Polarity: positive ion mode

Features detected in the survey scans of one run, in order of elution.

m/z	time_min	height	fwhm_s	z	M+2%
102.011	7.57	4.1e0	4	-	-
997.420	7.57	4.1e0	4	-	-
323.075	7.58	2.4e1	6	-	-
186.958	7.59	3.9e1	3	-	-
165.132	7.59	3.7e1	2	-	-
297.230	7.59	1.1e1	6	-	-
115.963	7.59	1.0e1	4	-	-
176.074	7.59	6.1e0	5	-	-
362.293	7.59	4.4e1	5	-	-
241.889	7.61	1.1e1	3	-	-
278.220	7.62	4.1e1	3	-	-
376.308	7.62	2.1e1	4	-	-
171.991	7.62	1.1e1	7	-	-
393.159	7.62	1.1e1	3	-	-
112.519	7.62	6.1e0	7	-	-
456.116	7.62	4.1e0	3	-	-
159.116	7.64	1.8e1	5	-	-
111.521	7.64	1.2e1	6	-	-
125.094	7.64	6.2e0	7	-	-
119.088	7.65	4.6e1	6	-	-
133.102	7.65	3.4e1	5	-	-
167.139	7.65	2.4e1	4	-	-
569.366	7.65	2.2e1	2	-	-
105.073	7.65	1.9e1	7	-	-
135.117	7.66	3.9e1	4	-	-
865.375	7.66	2.8e1	3	-	-
272.084	7.66	1.7e1	3	-	-
121.104	7.67	2.1e1	4	-	-
536.158	7.67	1.2e1	6	-	-
390.184	7.67	8.1e0	7	-	-
472.209	7.68	1.8e1	6	-	-
127.076	7.68	5.1e0	4	-	-
241.887	7.70	9.1e0	5	-	-
270.088	7.71	1.7e1	5	-	-
111.984	7.72	2.2e1	8	-	-
154.991	7.72	2.1e1	13	-	-
137.963	7.75	4.1e0	3	-	-
111.518	7.75	1.1e1	5	-	-
187.968	7.77	8.1e0	4	-	-
169.974	7.78	1.1e1	3	-	-
109.105	7.78	7.1e0	5	-	-
145.932	7.80	1.6e1	3	-	-
293.217	7.80	1.3e1	4	-	-
351.231	7.80	5.1e0	5	-	-
208.944	7.81	1.0e1	3	-	-
488.223	7.81	4.1e0	3	-	-
158.004	7.81	1.7e1	11	-	-
111.983	7.82	2.9e1	5	-	-
101.068	7.82	6.4e0	4	-	-
110.520	7.82	5.1e0	4	-	-
143.970	7.84	1.2e1	6	-	-
117.958	7.84	1.0e1	5	-	-
156.971	7.85	1.1e1	5	-	-
159.965	7.86	2.4e1	6	-	-
100.015	7.86	5.1e0	4	-	-
149.958	7.86	7.1e0	6	-	-
602.350	7.87	4.5e1	5	-	-
171.992	7.87	1.3e1	9	-	-
139.988	7.88	2.0e1	11	-	-
681.266	7.88	1.4e1	4	-	-
293.212	7.88	1.3e1	4	-	-
144.987	7.88	6.1e0	5	-	-
253.913	7.88	4.1e0	6	-	-
608.305	7.89	1.6e1	4	-	-
523.270	7.89	5.1e0	4	-	-
679.258	7.90	3.2e1	3	-	-
275.204	7.90	2.0e1	5	-	-
145.928	7.90	1.2e1	5	-	-
114.968	7.90	9.9e0	6	-	-
607.310	7.91	4.2e1	7	-	-
249.059	7.91	1.3e1	7	-	-
311.216	7.91	8.1e0	5	-	-
284.245	7.92	1.9e1	4	-	-
623.252	7.92	8.1e0	4	-	-
547.290	7.92	3.6e1	6	-	-
143.961	7.92	1.5e1	4	-	-
199.982	7.92	9.1e0	3	-	-
112.516	7.92	6.1e0	4	-	-
636.229	7.93	3.6e1	6	-	-
299.239	7.93	3.0e1	3	-	-
111.985	7.93	2.6e1	8	-	-
113.014	7.93	9.1e0	4	-	-
159.959	7.94	1.2e1	7	-	-
102.012	7.94	8.7e0	6	-	-
283.238	7.97	2.6e1	6	-	-
169.980	7.97	2.6e1	12	-	-
514.296	7.97	8.3e0	5	-	-
332.636	7.97	8.1e0	4	-	-
187.968	7.97	7.1e0	4	-	-
531.289	7.98	4.6e1	6	-	-
115.965	7.98	1.9e1	5	-	-
143.958	7.98	1.2e1	7	-	-
680.280	7.99	2.2e1	4	-	-
114.972	7.99	1.3e1	6	-	-
533.293	7.99	7.1e0	4	-	-
155.976	7.99	6.1e0	2	-	-
576.194	8.00	1.0e1	6	-	-
149.958	8.00	1.0e1	4	-	-
322.984	8.00	4.1e0	5	-	-
146.975	8.00	3.8e0	4	-	-
